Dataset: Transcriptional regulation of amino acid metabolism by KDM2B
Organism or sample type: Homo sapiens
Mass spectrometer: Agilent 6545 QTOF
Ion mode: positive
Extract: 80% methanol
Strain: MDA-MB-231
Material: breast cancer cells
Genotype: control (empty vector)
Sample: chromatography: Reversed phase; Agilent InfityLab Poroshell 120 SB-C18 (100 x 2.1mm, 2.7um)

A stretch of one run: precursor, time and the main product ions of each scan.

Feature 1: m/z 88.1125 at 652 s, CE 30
56.050 47
60.082 25
68.050 27
69.071 30
70.066 999
72.045 26
72.999 103

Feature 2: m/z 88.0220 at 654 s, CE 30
56.050 26
60.082 26
68.050 32
69.071 39
70.066 999
72.999 97

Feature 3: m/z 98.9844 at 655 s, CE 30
55.055 8
70.066 7
71.050 7
80.975 7
83.086 11
98.985 999

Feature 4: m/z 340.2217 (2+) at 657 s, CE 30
57.071 60
58.066 47
59.050 200
69.071 76
71.058 88
72.082 72
89.061 120
97.065 89
98.097 119
109.101 77
113.060 73
116.071 188
123.080 64
125.097 82
131.071 61
153.090 99
158.117 999
159.122 87
176.129 76
211.134 51
287.193 49
416.261 135

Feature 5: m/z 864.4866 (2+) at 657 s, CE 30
159.113 237
169.133 502
183.151 164
187.108 289
197.128 350
211.143 157
266.151 721
284.161 391
365.221 237
383.232 137
488.271 340
903.508 158
931.504 345
932.498 195
1002.574 601
1003.569 324
1030.578 999
1031.582 369
1212.707 667
1213.706 390
1240.698 865
1241.697 493

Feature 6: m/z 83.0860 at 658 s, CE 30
53.039 36
55.055 999
56.050 77

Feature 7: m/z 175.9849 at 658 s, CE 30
72.938 130
73.938 58
74.939 51
84.961 107
88.022 999
90.948 49
98.960 70
113.964 125
114.957 367
115.964 233
116.972 173
117.980 286
130.033 878
131.085 118
132.967 149
133.975 51
134.097 38
142.962 70
143.959 79
149.023 48
160.971 48
161.969 116

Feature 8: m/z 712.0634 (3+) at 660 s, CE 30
173.092 339
186.124 286
197.091 999
200.139 285
201.085 391
215.103 664
228.135 440
230.148 395
240.135 440
268.127 649
286.143 749
302.135 336
320.131 285
333.105 290
415.185 659
562.318 373
810.966 411
851.996 310
861.006 390
925.042 490
1280.732 696
1376.127 381

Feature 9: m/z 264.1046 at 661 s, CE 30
57.071 329
58.066 974
69.071 322
81.071 313
84.961 433
95.086 287
101.060 446
109.101 496
127.076 314
147.116 637
165.127 720
177.127 999
193.124 334
196.124 349
208.883 530
218.923 304
219.175 937
226.895 539
229.145 868

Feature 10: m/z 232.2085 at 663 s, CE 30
57.071 353
58.066 166
79.022 50
97.103 54
103.058 64
121.102 47
134.963 45
135.083 89
137.063 143
151.079 48
153.922 118
158.027 101
174.129 263
177.131 999
187.123 70
188.107 86
189.139 131
191.146 106
197.081 57
204.179 307
205.123 49
214.181 132

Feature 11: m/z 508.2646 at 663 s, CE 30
59.050 165
72.056 28
87.067 27
88.076 36
117.092 145
133.971 30
136.038 44
156.028 26
175.134 40
193.144 72
194.082 999
195.084 50
202.253 28
209.782 34
210.223 26
252.124 32

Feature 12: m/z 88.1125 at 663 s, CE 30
56.050 41
60.082 23
69.071 24
70.066 999
71.069 21
72.045 46
72.999 76

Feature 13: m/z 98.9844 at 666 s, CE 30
71.050 13
83.086 10
98.985 999

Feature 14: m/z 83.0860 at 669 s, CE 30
53.039 49
55.055 999
56.050 83

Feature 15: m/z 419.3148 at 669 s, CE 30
57.071 448
70.062 59
71.086 999
72.089 33
85.102 536
123.080 23
127.148 21
149.023 819
150.027 33
167.033 24

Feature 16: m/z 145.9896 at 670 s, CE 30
81.895 646
102.081 999
113.964 911

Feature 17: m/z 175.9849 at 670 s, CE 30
72.938 133
73.938 52
74.939 57
84.960 118
88.022 999
90.948 51
98.960 62
100.959 35
113.964 136
114.957 416
115.964 241
116.972 188
117.980 314
130.033 876
131.085 117
132.967 149
133.975 47
134.097 39
142.962 73
143.959 82
149.023 71
161.969 119

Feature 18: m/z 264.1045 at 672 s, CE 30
58.066 547
70.944 519
88.076 274
91.893 263
95.086 330
101.945 297
109.101 389
123.080 287
177.127 787
219.175 999
226.895 390
236.879 409
246.223 362

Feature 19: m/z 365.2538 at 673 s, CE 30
58.066 34
71.932 21
97.065 23
113.060 41
123.080 26
132.947 21
236.879 24
260.243 24
279.787 21
299.778 22
308.809 58
320.196 999
321.198 110
365.255 30

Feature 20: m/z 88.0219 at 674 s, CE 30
56.050 49
60.082 31
69.071 65
70.066 999
72.999 105

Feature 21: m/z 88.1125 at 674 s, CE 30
56.050 37
69.071 21
70.066 999
72.045 26
72.999 79

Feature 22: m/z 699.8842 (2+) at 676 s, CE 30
130.065 99
132.102 150
155.082 81
159.091 151
169.133 999
173.129 97
183.150 90
197.128 268
211.146 63
216.136 80
219.134 197
312.156 483
355.199 73
425.244 101
429.271 68
512.267 85
756.388 72
956.509 67
970.493 67
974.520 66
1202.639 80
1203.628 63

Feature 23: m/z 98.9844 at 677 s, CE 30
55.055 8
57.071 7
58.066 7
71.050 8
72.072 6
80.975 6
83.086 9
98.985 999

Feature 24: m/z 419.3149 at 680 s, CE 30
57.071 416
71.086 999
85.102 521
97.065 26
149.023 818
150.027 41
167.033 42

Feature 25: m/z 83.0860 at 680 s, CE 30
50.785 25
51.445 22
55.055 999
56.050 85
69.618 24

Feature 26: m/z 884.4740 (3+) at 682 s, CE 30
201.122 442
225.122 560
243.133 435
247.130 528
693.703 415
769.741 374
770.086 255
841.434 305
1017.559 241
1019.008 287
1028.014 295
1075.590 330
1085.054 332
1139.602 421
1140.119 599
1153.631 694
1154.120 999
1154.642 588
1155.124 361
1261.179 251
1465.841 475
1466.799 245

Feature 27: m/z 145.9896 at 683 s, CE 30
72.938 735
84.961 550
100.112 728
102.082 772
113.964 999
123.965 686
127.076 603

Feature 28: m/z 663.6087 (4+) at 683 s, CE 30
201.123 663
215.103 358
225.123 818
229.118 375
243.134 663
247.127 999
627.348 387
678.706 413
687.374 525
687.699 419
693.379 547
694.054 320
733.915 331
770.086 454
976.022 347
1018.576 352
1031.053 455
1075.590 391
1083.056 333
1140.117 344
1153.633 743
1154.119 420

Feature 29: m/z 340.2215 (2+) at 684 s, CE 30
57.035 47
58.066 32
59.050 60
69.071 28
72.082 49
81.071 45
85.065 33
89.061 41
98.097 130
99.081 59
103.076 27
113.060 125
116.071 174
124.113 37
125.097 90
142.122 59
158.117 999
159.122 76
176.129 96
193.124 49
221.117 32
239.128 25

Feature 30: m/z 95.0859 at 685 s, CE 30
53.039 122
55.055 149
67.055 743
93.071 136
95.086 999

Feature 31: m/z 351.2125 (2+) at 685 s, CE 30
67.055 53
69.955 256
72.082 173
87.045 84
88.076 122
98.097 246
113.060 155
116.071 433
123.080 50
158.117 916
159.122 64
239.090 67
308.809 80
314.819 88
318.793 63
330.816 61
333.336 52
336.803 83
351.210 276
423.236 141
544.312 999
545.314 269

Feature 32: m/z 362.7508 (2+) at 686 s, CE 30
57.071 70
59.050 71
81.071 88
85.716 69
98.097 149
99.081 97
101.060 125
107.086 75
109.101 110
113.060 194
116.108 153
125.097 145
127.076 162
136.061 130
158.117 999
159.122 69
167.107 109
202.125 96
299.277 73
475.844 80
535.577 74
624.408 73

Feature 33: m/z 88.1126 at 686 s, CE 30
56.050 38
60.082 29
70.066 999
71.050 20
72.045 25
72.999 95

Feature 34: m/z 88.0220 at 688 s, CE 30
56.050 45
60.082 30
68.050 22
69.071 57
70.066 999
72.999 101

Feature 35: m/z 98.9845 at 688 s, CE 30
55.055 10
58.029 6
71.050 11
71.896 6
81.071 8
83.086 9
98.985 999

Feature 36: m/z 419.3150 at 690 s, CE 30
57.071 451
71.086 999
72.089 23
85.102 578
97.065 28
149.023 882
150.028 55
167.035 29

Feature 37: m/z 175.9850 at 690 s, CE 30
72.938 120
73.938 41
74.939 44
84.961 96
88.022 999
89.026 40
90.948 54
98.960 50
113.964 114
114.957 347
115.965 209
116.972 158
117.980 280
130.033 859
131.036 51
132.967 128
133.975 40
142.962 77
143.959 76
149.024 49
160.971 47
161.969 96

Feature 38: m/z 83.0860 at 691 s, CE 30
53.040 35
55.055 999
56.050 85

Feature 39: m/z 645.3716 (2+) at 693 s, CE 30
114.055 109
186.088 165
188.105 118
229.154 999
230.158 85
299.134 94
370.177 75
460.756 70
465.749 86
517.297 76
565.825 59
763.461 72
801.435 64
920.525 100
921.529 58
948.516 169
949.506 67
991.592 91
1033.612 422
1034.591 235
1061.586 230
1062.600 96

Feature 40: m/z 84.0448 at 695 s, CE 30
55.055 568
56.050 224
84.045 999

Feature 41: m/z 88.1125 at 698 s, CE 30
56.051 28
60.082 25
68.050 25
70.066 999
71.069 28
72.045 37
72.999 82

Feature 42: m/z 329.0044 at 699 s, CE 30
57.071 50
59.032 26
61.011 34
71.086 43
73.048 37
75.027 139
77.042 26
83.086 38
85.102 34
91.058 55
93.037 83
97.102 35
98.985 999
103.058 39
105.074 29
117.073 37
174.993 94
176.990 42
264.876 49
282.884 34
283.182 33
297.045 46

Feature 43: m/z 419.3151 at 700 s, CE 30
57.071 425
71.086 999
72.090 25
85.102 519
127.148 22
149.023 851
150.027 30
167.033 28

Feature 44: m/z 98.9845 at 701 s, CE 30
55.055 6
58.029 7
71.050 14
80.975 7
83.086 8
98.985 999

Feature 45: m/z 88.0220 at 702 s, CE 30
56.050 53
60.082 40
68.050 34
69.071 64
70.066 999
72.999 102

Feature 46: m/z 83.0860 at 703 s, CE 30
54.010 23
55.055 999
56.050 84
81.000 25

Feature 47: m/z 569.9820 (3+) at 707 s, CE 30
120.080 199
175.118 454
183.150 117
184.072 109
186.088 283
188.102 146
211.143 120
324.183 185
437.216 272
474.763 103
550.298 156
647.347 999
648.353 245
705.412 141
705.910 129
760.429 141
769.944 117
797.960 260
798.452 198
801.435 142
948.507 108
1033.602 109

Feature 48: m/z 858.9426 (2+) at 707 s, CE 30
120.080 82
143.117 174
171.113 116
201.123 724
229.119 744
243.134 168
286.139 137
300.157 653
301.161 106
807.429 95
886.478 93
904.497 108
1000.566 89
1017.590 999
1018.572 516
1019.564 108
1101.996 74
1203.630 397
1204.659 222
1318.670 526
1319.679 195
1417.767 128

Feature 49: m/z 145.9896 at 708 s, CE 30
58.066 999
72.938 915
84.961 797
102.082 900

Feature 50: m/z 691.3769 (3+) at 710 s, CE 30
166.086 726
200.069 548
221.092 538
228.135 534
230.151 623
245.091 339
246.077 999
263.102 667
280.131 894
325.188 510
396.226 515
414.232 676
513.303 623
593.315 351
602.325 299
616.319 272
677.885 262
715.397 340
739.377 260
828.482 381
852.468 357
1167.624 317

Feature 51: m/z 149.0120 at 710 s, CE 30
59.888 131
84.961 999
111.023 161

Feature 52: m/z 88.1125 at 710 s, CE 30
56.050 39
60.082 28
68.050 26
69.071 28
70.066 999
72.045 24
72.999 93

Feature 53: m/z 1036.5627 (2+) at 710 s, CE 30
228.136 467
230.151 593
263.102 278
280.130 361
299.174 475
325.188 633
343.199 346
396.226 947
414.239 999
415.241 188
495.293 285
513.300 550
616.319 271
677.383 195
715.391 473
739.377 240
826.473 196
828.457 293
852.456 338
965.551 196
1128.594 234
1566.856 183

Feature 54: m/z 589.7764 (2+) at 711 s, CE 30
86.097 651
87.056 143
114.055 207
132.101 142
136.076 334
159.091 999
187.086 102
216.114 250
229.118 145
230.079 106
244.108 234
249.159 127
298.141 132
329.160 184
344.143 104
349.150 218
357.156 100
358.151 168
471.202 103
542.235 346
543.241 91
547.225 79

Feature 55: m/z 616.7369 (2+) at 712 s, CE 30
86.097 999
114.055 277
130.065 236
136.076 147
159.091 330
263.065 135
284.584 262
298.581 192
357.111 149
366.117 369
413.649 156
422.659 262
423.153 182
428.101 182
449.170 208
458.178 335
458.681 175
497.128 181
525.117 166
596.148 225
821.270 130
1171.265 140

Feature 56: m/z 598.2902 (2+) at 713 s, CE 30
86.097 901
114.055 275
115.960 159
130.478 134
132.103 195
136.076 239
159.091 999
216.115 192
244.108 225
249.163 130
285.735 139
294.584 144
329.162 239
459.988 157
464.038 154
542.233 355
806.277 156
987.812 148

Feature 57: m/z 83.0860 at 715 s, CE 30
55.055 999
56.050 114
58.115 25
68.276 26
69.639 166
78.274 24

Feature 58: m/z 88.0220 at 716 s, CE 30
56.050 41
60.082 28
69.071 43
70.066 999
72.999 93

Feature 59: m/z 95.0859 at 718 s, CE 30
53.040 122
55.055 153
67.055 929
93.071 139
95.086 999

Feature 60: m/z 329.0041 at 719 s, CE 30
57.071 63
59.032 32
61.011 31
71.086 38
72.075 21
73.047 37
75.027 119
77.042 32
83.086 23
85.102 39
91.058 60
93.037 92
97.102 36
98.985 999
105.074 34
107.053 24
117.073 41
123.080 24
131.088 21
174.993 105
176.988 42
264.871 49

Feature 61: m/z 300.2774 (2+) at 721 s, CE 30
58.066 999
70.430 76
83.086 44
89.061 106
95.086 61
133.087 54
140.144 683
141.147 61
244.858 49
254.846 270
263.734 223
264.235 57
272.857 406
286.870 59
300.276 335
321.275 59
347.289 53
348.285 87
460.410 693
461.415 190
486.424 220
487.432 70

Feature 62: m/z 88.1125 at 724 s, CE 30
56.050 28
60.082 46
69.071 26
70.066 999
71.050 21
72.045 44
72.999 86

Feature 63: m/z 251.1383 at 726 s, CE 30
57.071 22
59.050 24
98.984 108
123.080 23
141.001 30
163.113 999
164.116 57
191.179 23
219.049 71
